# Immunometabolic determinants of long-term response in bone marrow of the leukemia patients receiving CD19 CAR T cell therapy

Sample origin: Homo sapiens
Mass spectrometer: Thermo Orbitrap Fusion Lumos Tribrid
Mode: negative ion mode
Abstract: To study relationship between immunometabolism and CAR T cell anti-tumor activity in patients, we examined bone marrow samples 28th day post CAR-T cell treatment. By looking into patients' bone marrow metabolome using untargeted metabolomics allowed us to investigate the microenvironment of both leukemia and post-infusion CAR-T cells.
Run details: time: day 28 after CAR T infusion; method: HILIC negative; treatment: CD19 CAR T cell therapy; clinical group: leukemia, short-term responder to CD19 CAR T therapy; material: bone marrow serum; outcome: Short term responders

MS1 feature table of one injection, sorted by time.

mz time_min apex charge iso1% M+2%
142.9441 1.85 8.1e4 - - -
174.9340 1.86 1.7e5 - - -
153.0193 1.87 2.5e5 - - -
400.2496 1.87 1.2e5 - - -
220.9873 1.87 7.3e4 - - -
281.1144 1.88 3.3e5 - - -
187.0280 1.89 1.0e5 - - -
211.0473 1.91 4.7e5 - - -
132.9233 1.91 1.2e5 - - -
387.1411 1.91 1.0e5 - - -
317.1000 1.91 9.8e4 - - -
274.0244 1.91 8.0e4 - - -
268.9735 1.92 1.1e5 - - -
121.0658 1.93 2.0e5 - - -
119.0502 1.93 1.1e5 - - -
129.0663 1.94 3.0e5 - - -
160.9373 1.94 3.0e5 - - -
327.2542 1.94 1.6e5 - - -
463.3068 1.95 1.4e5 - - -
223.0976 1.95 1.3e5 - - -
469.2268 1.95 9.8e4 - - -
178.2951 1.96 1.4e5 - - -
341.2336 1.96 1.1e5 - - -
179.8827 1.96 8.3e4 - - -
293.0547 1.96 7.8e4 - - -
159.9427 1.97 2.3e5 - - -
289.1057 1.97 1.7e5 - - -
128.8538 1.97 8.1e4 - - -
99.0451 1.98 1.3e5 - - -
367.0492 1.98 1.2e5 - - -
129.0698 1.98 1.0e5 - - -
361.2750 1.98 7.8e4 - - -
389.0914 1.99 3.4e5 - - -
164.0353 1.99 2.2e5 - - -
147.0299 1.99 1.8e5 - - -
179.1442 1.99 1.7e5 - - -
183.0663 1.99 1.6e5 - - -
277.0929 1.99 1.2e5 - - -
259.1914 1.99 1.1e5 - - -
342.0414 1.99 8.1e4 - - -
257.0779 2.00 2.0e5 - - -
367.2491 2.00 1.2e5 - - -
118.9923 2.00 1.0e5 - - -
474.9645 2.00 9.7e4 - - -
285.1254 2.00 7.4e4 - - -
129.0612 2.01 1.3e6 - - -
129.0645 2.01 3.7e5 - - -
419.1692 2.01 2.2e5 1 29 -
157.0077 2.01 9.9e4 - - -
422.2554 2.01 7.5e4 - - -
101.0608 2.02 9.0e5 - - -
171.0564 2.02 4.0e5 - - -
129.0679 2.02 1.7e5 - - -
218.9968 2.02 1.4e5 - - -
296.0205 2.02 8.4e4 - - -
295.1035 2.02 8.0e4 - - -
315.6289 2.02 7.5e4 - - -
129.0524 2.02 7.4e5 1 8 25
228.9808 2.02 2.6e5 - - -
148.9732 2.02 1.1e5 - - -
375.0369 2.03 1.9e5 - - -
97.0295 2.03 8.0e4 - - -
322.9170 2.03 7.4e4 - - -
223.0017 2.04 2.2e5 - - -
265.0305 2.04 8.9e4 - - -
624.3893 2.05 7.1e5 1 37 8
172.0404 2.05 6.5e5 - - -
648.3895 2.05 5.6e5 1 39 -
178.2967 2.05 2.9e5 - - -
85.0659 2.05 2.9e5 - - -
222.9979 2.05 2.0e5 - - -
297.0746 2.05 1.4e5 - - -
407.1693 2.05 1.0e5 - - -
261.1344 2.05 8.4e4 - - -
111.0200 2.06 9.4e5 1 6 -
187.0144 2.06 1.3e5 - - -
423.2392 2.06 9.3e4 - - -
303.0722 2.06 7.6e4 - - -
292.1038 2.08 7.7e4 - - -
307.1036 2.09 6.3e5 1 11 -
161.0455 2.09 3.3e5 - - -
288.0088 2.10 2.7e5 - - -
187.0513 2.10 9.3e4 - - -
303.1088 2.10 8.9e4 - - -
199.1089 2.10 8.0e4 - - -
207.0873 2.11 1.3e5 - - -
423.0761 2.11 8.2e4 - - -
244.1635 2.11 7.6e4 - - -
95.0251 2.13 9.4e4 - - -
300.0845 2.13 7.8e4 - - -
267.0851 2.14 3.2e5 - - -
338.2703 2.14 7.6e4 - - -
321.0830 2.15 8.0e4 - - -
610.3736 2.16 1.3e5 - - -
233.0667 2.17 4.0e5 - - -
449.1313 2.19 1.3e5 - - -
119.9760 2.20 4.8e5 - - -
197.0432 2.20 1.9e5 - - -
123.9020 2.20 1.4e5 - - -
147.9465 2.20 1.4e5 - - -
299.2228 2.20 1.4e5 - - -
634.3739 2.20 1.1e5 - - -
241.0118 2.20 9.7e4 - - -
146.9083 2.20 9.2e4 - - -
274.0245 2.20 8.1e4 - - -
283.9994 2.21 2.5e5 - - -
263.9498 2.21 1.9e5 - - -
178.8153 2.21 1.0e5 - - -
159.1027 2.22 6.8e5 - - -
215.0142 2.23 2.1e5 - - -
212.9109 2.23 1.4e5 - - -
132.9002 2.23 9.1e4 - - -
243.0092 2.23 7.9e4 - - -
253.1082 2.24 2.5e5 - - -
316.1303 2.24 1.1e5 - - -
602.8445 2.24 8.1e4 - - -
114.9341 2.24 7.3e5 - - -
213.0171 2.24 6.4e5 - - -
293.0880 2.24 3.2e5 - - -
158.9496 2.24 1.9e5 - - -
158.9431 2.24 1.7e5 - - -
365.2335 2.24 9.0e4 - - -
484.7351 2.24 8.4e4 - - -
265.9469 2.24 8.3e4 - - -
241.0832 2.25 2.3e5 - - -
229.0023 2.25 2.0e5 - - -
72.9931 2.25 1.9e5 - - -
203.9731 2.25 7.9e4 - - -
136.8917 2.26 5.1e5 - - -
309.8975 2.26 9.4e4 - - -
156.9446 2.27 6.5e5 - - -
135.8947 2.27 1.8e5 - - -
166.0146 2.27 1.3e5 - - -
100.9259 2.27 1.1e5 - - -
257.9473 2.27 8.8e4 - - -
169.0507 2.27 8.6e4 - - -
315.1463 2.28 8.2e5 1 18 -
579.3506 2.28 7.2e5 - - -
401.0881 2.28 2.6e5 - - -
483.7288 2.28 1.8e5 2 66 -
295.1819 2.28 1.3e5 - - -
140.9863 2.28 1.3e5 - - -
604.3620 2.28 1.2e5 - - -
299.1865 2.28 1.1e5 - - -
152.0354 2.28 8.4e4 - - -
148.0404 2.29 1.0e6 - - -
155.0018 2.29 8.5e5 - - -
298.1197 2.29 4.8e5 - - -
143.0713 2.29 4.6e5 - - -
220.1469 2.29 4.4e5 - - -
263.9399 2.29 3.1e5 - - -
98.0247 2.29 1.9e5 - - -
186.1136 2.29 1.8e5 - - -
269.0820 2.29 1.8e5 - - -
190.0510 2.29 1.7e5 - - -
121.0444 2.29 1.6e5 - - -
112.9992 2.29 1.6e5 - - -
299.1491 2.29 1.6e5 - - -
154.0371 2.29 1.6e5 - - -
193.0506 2.29 1.5e5 - - -
191.0560 2.29 1.2e5 - - -
255.1966 2.29 1.1e5 - - -
211.0472 2.29 1.0e5 - - -
255.1239 2.29 1.0e5 - - -
233.1030 2.29 8.8e4 - - -
102.0277 2.29 8.1e4 - - -
343.2491 2.29 8.0e4 - - -
345.9997 2.29 7.8e4 - - -
507.3290 2.29 7.8e4 - - -
119.0169 2.30 1.1e6 - - -
232.9247 2.30 3.6e5 - - -
145.0870 2.30 3.5e5 - - -
154.9476 2.30 3.4e5 - - -
201.1132 2.30 3.0e5 - - -
349.2022 2.30 2.6e5 - - -
315.1273 2.30 2.4e5 - - -
86.0247 2.30 2.4e5 - - -
171.0663 2.30 1.8e5 - - -
215.0020 2.30 1.8e5 - - -
171.0775 2.30 1.7e5 - - -
287.0032 2.30 1.5e5 - - -
299.2593 2.30 1.5e5 - - -
167.0713 2.30 1.3e5 - - -
246.0751 2.30 1.2e5 - - -
227.0924 2.30 1.1e5 - - -
183.0120 2.30 1.1e5 - - -
298.2470 2.30 1.0e5 - - -
130.0662 2.30 9.9e4 - - -
353.2162 2.30 9.5e4 - - -
379.2506 2.30 8.5e4 - - -
192.1156 2.30 8.0e4 - - -
249.1859 2.30 7.7e4 - - -
257.2395 2.30 7.6e4 - - -
480.3100 2.31 1.1e6 1 26 -
309.1710 2.31 9.9e5 1 18 -
172.0880 2.31 9.8e5 1 12 -
167.0349 2.31 9.0e5 1 9 -
216.0778 2.31 8.8e5 1 12 -
163.0765 2.31 8.3e5 - - -
172.9579 2.31 8.2e5 - - -
504.3101 2.31 8.0e5 1 24 -
94.9807 2.31 6.5e5 - - -
294.6196 2.31 5.7e5 - - -
129.0194 2.31 5.0e5 - - -
99.0087 2.31 5.0e5 - - -
173.0091 2.31 4.8e5 - - -
217.0423 2.31 4.6e5 - - -
253.1445 2.31 4.1e5 1 23 -
265.1081 2.31 4.1e5 - - -
225.5713 2.31 3.8e5 - - -
149.0244 2.31 3.4e5 - - -
524.2788 2.31 3.3e5 - - -
111.0088 2.31 3.1e5 - - -
291.1999 2.31 3.0e5 - - -
500.2789 2.31 2.9e5 - - -
255.1140 2.31 2.8e5 - - -
478.2942 2.31 2.8e5 - - -
407.2806 2.31 2.6e5 - - -
146.0459 2.31 2.2e5 - - -
351.1637 2.31 1.9e5 - - -
256.9609 2.31 1.7e5 - - -
179.0714 2.31 1.5e5 - - -
199.1339 2.31 1.5e5 - - -
226.0676 2.31 1.5e5 - - -
214.1449 2.31 1.5e5 - - -
199.0070 2.31 1.4e5 - - -
233.0303 2.31 1.4e5 - - -
329.2334 2.31 1.4e5 - - -
281.1396 2.31 1.3e5 - - -
210.0633 2.31 1.3e5 - - -
218.0459 2.31 1.2e5 - - -
383.1897 2.31 1.2e5 - - -
241.1810 2.31 1.2e5 - - -
136.9912 2.31 1.1e5 - - -
251.0958 2.31 1.1e5 - - -
355.1584 2.31 1.1e5 - - -
140.9757 2.31 1.1e5 - - -
603.3497 2.31 1.1e5 - - -
97.0658 2.31 1.0e5 - - -
472.2299 2.31 1.0e5 - - -
319.2312 2.31 1.0e5 - - -
227.1653 2.31 1.0e5 - - -
93.0345 2.31 1.0e5 - - -
94.9950 2.31 9.9e4 - - -
260.0564 2.31 9.8e4 - - -
353.2335 2.31 9.4e4 - - -
245.1030 2.31 9.1e4 - - -
283.2725 2.31 9.0e4 - - -
195.0663 2.31 8.9e4 - - -
285.9789 2.31 8.3e4 - - -
243.1238 2.31 8.0e4 - - -
157.0367 2.31 7.9e4 - - -
600.3321 2.31 7.9e4 - - -
295.2279 2.31 7.9e4 - - -
147.0664 2.31 7.7e4 - - -
273.1345 2.31 7.2e4 - - -
99.9258 2.32 8.0e5 - - -
202.0510 2.32 7.5e5 - - -
243.1602 2.32 5.4e5 1 15 -
179.0382 2.32 4.3e5 - - -
151.0401 2.32 4.2e5 - - -
331.1301 2.32 3.7e5 - - -
228.1605 2.32 3.5e5 - - -
405.2650 2.32 3.2e5 1 28 -
227.1289 2.32 3.2e5 - - -
269.2486 2.32 3.1e5 - - -
142.9986 2.32 2.7e5 - - -
251.1267 2.32 2.5e5 - - -
301.1389 2.32 2.3e5 - - -
138.0196 2.32 2.1e5 - - -
79.9573 2.32 2.1e5 - - -
285.2707 2.32 2.1e5 - - -
214.9653 2.32 2.0e5 - - -
215.0925 2.32 1.7e5 - - -
187.0976 2.32 1.6e5 - - -
312.2545 2.32 1.5e5 - - -
71.0502 2.32 1.5e5 - - -
317.1144 2.32 1.4e5 - - -
290.1762 2.32 1.4e5 - - -
185.0819 2.32 1.3e5 - - -
365.2678 2.32 1.3e5 - - -
215.1288 2.32 1.2e5 - - -
200.1293 2.32 1.2e5 - - -
159.0663 2.32 1.2e5 - - -
277.1442 2.32 1.2e5 - - -
96.9600 2.32 1.1e5 - - -
291.1601 2.32 1.1e5 - - -
213.1132 2.32 1.1e5 - - -
343.2127 2.32 1.1e5 - - -
175.0513 2.32 1.1e5 - - -
182.0320 2.32 1.0e5 - - -
111.0312 2.32 9.9e4 - - -
287.6118 2.32 9.6e4 - - -
128.0353 2.32 9.1e4 - - -
161.0357 2.32 9.1e4 - - -
195.1391 2.32 9.1e4 - - -
240.0750 2.32 9.0e4 - - -
180.0667 2.32 8.8e4 - - -
568.3628 2.32 8.6e4 - - -
209.1547 2.32 8.6e4 - - -
303.2331 2.32 8.4e4 - - -
136.0404 2.32 8.3e4 - - -
353.1990 2.32 7.6e4 - - -
527.3959 2.32 7.3e4 - - -
223.0825 2.32 7.3e4 - - -
283.0799 2.33 5.7e5 1 19 -
351.2183 2.33 2.0e5 - - -
178.2963 2.33 1.7e5 - - -
230.0618 2.33 1.6e5 - - -
104.0100 2.33 1.3e5 - - -
245.1395 2.33 9.1e4 - - -
241.0723 2.33 8.0e4 - - -
184.0516 2.33 7.6e4 - - -
160.9374 2.34 3.6e5 - - -
295.1210 2.34 1.8e5 - - -
314.1147 2.34 1.0e5 - - -
173.0819 2.34 9.8e4 - - -
206.0130 2.34 7.8e4 - - -
196.9943 2.35 4.1e5 - - -
224.0720 2.35 3.9e5 - - -
162.0197 2.35 3.3e5 - - -
279.6143 2.35 3.2e5 - - -
76.9700 2.35 1.1e5 - - -
166.0388 2.35 9.8e4 - - -
315.6288 2.35 8.0e4 - - -
243.9921 2.36 1.1e6 - - -
248.0800 2.36 2.3e5 - - -
211.1339 2.36 1.9e5 - - -
207.0510 2.36 1.7e5 - - -
87.0451 2.36 1.6e5 - - -
178.0509 2.36 1.5e5 - - -
389.2336 2.36 1.2e5 - - -
163.0612 2.36 1.1e5 - - -
211.0977 2.36 1.1e5 - - -
178.0439 2.36 1.0e5 - - -
115.0480 2.36 9.4e4 - - -
173.9575 2.36 9.3e4 - - -
484.7352 2.36 9.1e4 - - -
339.2185 2.36 8.5e4 - - -
241.1081 2.36 7.5e4 - - -
100.9336 2.37 1.3e5 - - -
134.0611 2.37 1.2e5 - - -
299.0751 2.37 8.1e4 - - -
190.9653 2.38 3.7e5 - - -
461.3123 2.38 1.3e5 - - -
164.0798 2.38 1.0e5 - - -
127.0400 2.39 2.9e5 - - -
203.1288 2.39 1.3e5 - - -
323.1867 2.39 9.7e4 - - -
244.9955 2.39 9.5e4 - - -
485.7440 2.39 8.6e4 - - -
80.9230 2.40 2.1e5 - - -
288.0028 2.40 1.8e5 - - -
525.2824 2.40 1.1e5 - - -
221.0307 2.40 8.7e4 - - -
158.9501 2.41 4.7e5 - - -
153.0193 2.41 3.1e5 - - -
265.0633 2.41 2.6e5 - - -
280.1161 2.41 9.9e4 - - -
239.0669 2.41 8.5e4 - - -
300.1354 2.42 1.1e6 - - -
471.7287 2.42 2.4e5 2 42 -
137.0244 2.43 2.4e5 - - -
256.1920 2.43 7.6e4 - - -
205.0717 2.44 5.1e5 - - -
133.9679 2.44 3.5e5 - - -
225.1133 2.44 3.2e5 - - -
469.2270 2.44 2.7e5 1 43 -
501.2824 2.44 8.6e4 - - -
209.1547 2.44 7.3e4 - - -
165.0193 2.45 4.0e5 - - -
112.0153 2.45 3.8e5 - - -
232.0594 2.45 1.3e5 - - -
178.8481 2.45 1.2e5 - - -
265.0928 2.46 1.6e5 - - -
262.0777 2.46 1.5e5 - - -
397.1692 2.46 8.8e4 - - -
151.1128 2.46 4.2e5 - - -
217.0847 2.46 1.2e5 - - -
373.6072 2.46 1.1e5 - - -
177.0922 2.46 8.2e4 - - -
227.0674 2.47 9.9e5 - - -
116.0099 2.47 2.0e5 - - -
284.2231 2.47 1.6e5 - - -
277.0484 2.47 1.3e5 - - -
220.9762 2.47 9.7e4 - - -
164.0024 2.47 9.3e4 - - -
287.0886 2.48 2.3e5 - - -
321.0958 2.48 1.2e5 - - -
224.7628 2.49 3.5e5 - - -
115.9445 2.49 3.3e5 - - -
243.9648 2.49 1.0e5 - - -
221.0820 2.49 1.0e5 - - -
159.9504 2.49 9.4e4 - - -
372.1183 2.49 7.7e4 - - -
158.9502 2.50 7.9e5 - - -
222.7649 2.50 4.9e5 - - -
176.8497 2.50 4.2e5 - - -
373.1022 2.50 3.5e5 - - -
375.1001 2.50 3.2e5 2 38 -
